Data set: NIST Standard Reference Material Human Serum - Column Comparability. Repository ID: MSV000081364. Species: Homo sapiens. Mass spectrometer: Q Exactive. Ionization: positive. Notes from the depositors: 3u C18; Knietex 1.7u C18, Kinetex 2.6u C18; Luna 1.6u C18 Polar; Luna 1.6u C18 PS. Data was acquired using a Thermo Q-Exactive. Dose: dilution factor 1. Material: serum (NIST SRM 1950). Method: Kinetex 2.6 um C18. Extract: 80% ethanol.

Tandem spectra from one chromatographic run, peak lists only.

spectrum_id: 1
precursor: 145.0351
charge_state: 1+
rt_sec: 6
moz: [56.9652, 84.9597, 97.0076, 102.9702, 118.9676, 120.9808, 121.9661, 122.0192]
abundance: [2.2, 54.4, 8.5, 14.3, 2.4, 8.7, 12.2, 100.0]

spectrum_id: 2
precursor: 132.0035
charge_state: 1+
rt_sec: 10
moz: [71.9295, 72.0811, 72.9373, 86.0965, 88.0043, 89.0018, 89.9398, 90.9032, 90.9477, 97.0078, 99.0032, 107.9504, 108.9583, 113.9636, 122.0192, 125.9610]
abundance: [6.3, 3.6, 54.5, 10.5, 6.4, 2.9, 4.4, 3.2, 28.7, 17.0, 51.4, 7.0, 8.9, 33.7, 100.0, 14.0]

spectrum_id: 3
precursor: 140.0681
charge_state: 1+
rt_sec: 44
moz: [54.9474, 55.9458, 56.9653, 70.9420, 71.9405, 74.0967, 80.9449, 88.9523, 98.9752, 111.9682, 112.9666, 114.0890, 116.9659, 117.9456, 117.9658, 119.0178, 128.0229, 129.9788, 130.9771, 134.9960, 135.9562, 140.0682]
abundance: [1.7, 5.7, 8.8, 6.8, 3.3, 65.6, 6.1, 5.3, 3.2, 14.1, 10.4, 6.7, 53.4, 5.1, 2.8, 4.7, 5.9, 7.2, 5.5, 3.0, 8.0, 100.0]

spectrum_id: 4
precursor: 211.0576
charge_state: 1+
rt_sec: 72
moz: [56.9654, 78.0125, 84.9597, 146.9757, 211.0577]
abundance: [5.8, 6.6, 15.5, 7.7, 100.0]

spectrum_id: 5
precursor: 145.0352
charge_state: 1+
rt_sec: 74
moz: [56.9653, 84.9598, 97.0077, 102.9702, 104.0087, 120.9808, 121.9661, 122.0192, 135.0080]
abundance: [3.0, 67.3, 7.7, 18.9, 2.1, 9.3, 8.1, 100.0, 2.1]

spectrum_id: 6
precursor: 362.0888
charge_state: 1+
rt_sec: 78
moz: [71.0579, 118.9689, 151.8099, 239.0920, 251.0927, 269.1034, 339.0732]
abundance: [4.3, 4.3, 5.6, 6.5, 88.8, 100.0, 51.7]

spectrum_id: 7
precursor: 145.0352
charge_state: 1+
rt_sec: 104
moz: [56.9652, 84.9598, 97.0076, 102.9702, 120.9807, 121.9662, 122.0192, 135.0075, 145.0351]
abundance: [3.1, 61.4, 8.4, 17.2, 9.4, 9.4, 100.0, 2.5, 2.6]

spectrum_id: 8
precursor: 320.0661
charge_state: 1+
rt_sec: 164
moz: [81.0037, 84.9597, 102.9702, 120.9808, 297.0500]
abundance: [6.4, 100.0, 12.9, 11.1, 40.6]

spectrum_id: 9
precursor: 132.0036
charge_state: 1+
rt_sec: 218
moz: [56.9653, 71.9295, 72.9374, 86.0965, 88.0044, 88.0232, 89.0021, 90.9477, 97.0077, 97.0285, 99.0033, 108.9585, 113.9637, 122.0192, 125.9608]
abundance: [4.4, 3.8, 30.6, 41.0, 7.2, 7.5, 3.7, 14.7, 16.1, 4.4, 48.7, 4.2, 22.3, 100.0, 4.5]

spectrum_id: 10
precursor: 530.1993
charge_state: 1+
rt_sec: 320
moz: [56.9653, 136.9216, 154.9319, 172.9428, 190.9531, 195.9586, 213.9692, 327.1629, 345.1741, 363.1853, 407.1197, 414.3025, 425.1306, 426.1349, 443.1411, 444.1450, 461.1532, 466.1564, 484.1667]
abundance: [3.0, 2.3, 7.5, 34.6, 32.2, 22.9, 19.6, 6.5, 7.8, 7.8, 12.2, 2.7, 30.4, 3.0, 100.0, 12.8, 2.1, 5.2, 3.3]

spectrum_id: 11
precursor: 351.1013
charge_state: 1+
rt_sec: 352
moz: [56.9652, 70.9807, 80.0039, 87.1045, 88.9914, 90.9765, 236.7710, 257.0480, 259.0626, 260.0355, 261.0797, 277.0768, 279.0919, 305.0688, 323.0798, 324.0827, 328.0862, 341.0906, 346.0976]
abundance: [35.6, 3.2, 2.0, 2.2, 2.3, 3.7, 2.9, 3.4, 22.5, 5.8, 34.4, 7.4, 8.6, 48.0, 100.0, 4.0, 3.9, 2.6, 2.9]

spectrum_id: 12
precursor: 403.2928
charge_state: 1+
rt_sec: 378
moz: [99.1096, 117.8945, 134.9687, 142.8273, 403.2934]
abundance: [2.7, 3.0, 3.9, 3.2, 100.0]

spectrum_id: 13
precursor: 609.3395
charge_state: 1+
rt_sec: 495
moz: [55.0682, 104.1070, 184.0729, 368.0226, 368.7389, 399.0675, 407.4426, 451.9682, 609.3402]
abundance: [1.3, 5.9, 11.4, 1.5, 1.7, 2.0, 1.6, 1.7, 100.0]

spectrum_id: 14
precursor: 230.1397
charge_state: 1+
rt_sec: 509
moz: [130.9676, 148.0870, 174.0748, 192.9101, 210.9205, 230.1419]
abundance: [7.3, 13.4, 7.2, 10.2, 7.8, 100.0]

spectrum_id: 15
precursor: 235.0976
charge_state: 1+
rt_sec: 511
moz: [58.9609, 76.9147, 118.0865, 219.9794, 222.1380, 235.0982]
abundance: [6.3, 5.9, 6.9, 6.6, 5.4, 100.0]

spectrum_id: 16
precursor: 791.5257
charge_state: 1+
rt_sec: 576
moz: [61.0146, 63.0611, 86.0966, 146.9816, 184.0733, 185.0770, 195.8669, 287.7530, 530.6216, 540.4728, 541.2916, 541.4763, 642.4744, 675.7584, 704.7070]
abundance: [3.2, 3.6, 40.5, 23.7, 100.0, 6.2, 3.9, 4.6, 4.9, 16.5, 4.4, 5.8, 4.5, 4.7, 5.7]

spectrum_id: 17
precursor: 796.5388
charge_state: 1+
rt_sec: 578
moz: [65.0477, 86.0966, 112.0840, 146.9817, 184.0729, 217.1033, 254.2641, 458.1003, 586.8060, 612.9041, 613.4805]
abundance: [6.6, 42.6, 6.4, 30.1, 100.0, 7.2, 8.3, 7.8, 7.8, 6.9, 8.8]

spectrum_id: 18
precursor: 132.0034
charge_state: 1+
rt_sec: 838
moz: [62.9295, 71.9295, 72.9373, 86.0965, 87.0042, 88.0041, 88.0231, 89.0022, 89.9399, 90.9033, 90.9476, 97.0077, 99.0032, 107.9503, 108.9582, 113.9636, 121.9662, 122.0191, 125.9609]
abundance: [2.1, 7.5, 100.0, 37.6, 4.2, 9.1, 5.3, 4.7, 4.9, 10.0, 52.6, 15.9, 41.4, 8.8, 14.1, 54.9, 5.3, 87.4, 13.2]

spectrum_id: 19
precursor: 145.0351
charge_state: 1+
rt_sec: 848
moz: [56.9653, 62.9294, 84.9598, 85.9632, 97.0075, 102.9702, 103.9555, 118.9674, 120.9808, 121.9661, 122.0191, 135.0078]
abundance: [4.6, 14.1, 100.0, 2.1, 8.0, 24.9, 6.7, 2.1, 14.7, 79.7, 89.6, 3.2]

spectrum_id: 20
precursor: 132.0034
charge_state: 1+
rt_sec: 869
moz: [71.9295, 72.9373, 86.0964, 87.0039, 88.0043, 88.0231, 89.9400, 90.9034, 90.9476, 97.0078, 99.0032, 107.9505, 108.9582, 113.9636, 121.9658, 122.0191, 125.9603]
abundance: [4.7, 81.0, 45.2, 2.6, 6.6, 5.3, 5.0, 5.2, 39.1, 16.5, 49.5, 7.1, 13.5, 51.2, 2.1, 100.0, 9.6]
